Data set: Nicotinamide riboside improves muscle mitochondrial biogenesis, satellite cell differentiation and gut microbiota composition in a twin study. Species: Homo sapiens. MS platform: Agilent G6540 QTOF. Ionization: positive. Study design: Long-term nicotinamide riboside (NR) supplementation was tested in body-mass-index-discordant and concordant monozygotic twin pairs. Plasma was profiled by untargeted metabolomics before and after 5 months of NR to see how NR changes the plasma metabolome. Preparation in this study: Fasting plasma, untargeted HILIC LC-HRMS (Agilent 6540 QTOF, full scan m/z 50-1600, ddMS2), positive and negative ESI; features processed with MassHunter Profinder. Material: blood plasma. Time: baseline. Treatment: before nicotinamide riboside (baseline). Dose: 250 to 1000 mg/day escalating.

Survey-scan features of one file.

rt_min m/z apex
1.32 195.150 4.8e2
1.32 372.272 4.5e2
1.33 566.323 1.8e3
1.33 1111.673 1.6e3
1.33 582.294 1.3e3
1.33 1021.712 8.5e2
1.33 598.259 7.4e2
1.33 634.236 6.9e2
1.33 1114.693 4.4e2
1.34 776.514 8.2e2
1.34 1094.719 7.9e2
1.34 175.987 6.6e2
1.34 256.174 5.2e2
1.36 1089.685 2.0e3
1.36 152.022 1.2e3
1.36 728.319 6.3e2
1.36 507.365 6.2e2
1.36 1592.071 5.4e2
1.36 1120.615 4.7e2
1.36 840.383 4.6e2
1.36 181.169 4.5e2
1.37 59.060 9.0e2
1.37 1571.091 7.1e2
1.37 255.016 5.9e2
1.38 1098.630 1.4e3
1.38 691.348 1.2e3
1.38 623.287 1.1e3
1.38 627.469 8.1e2
1.38 1589.049 6.9e2
1.38 213.991 5.8e2
1.38 537.409 5.3e2
1.38 610.370 4.8e2
1.38 777.513 4.8e2
1.39 506.359 1.7e3
1.39 672.288 1.6e3
1.39 689.335 1.2e3
1.39 1073.185 1.0e3
1.39 1567.063 9.9e2
1.39 625.454 9.6e2
1.39 1082.656 8.1e2
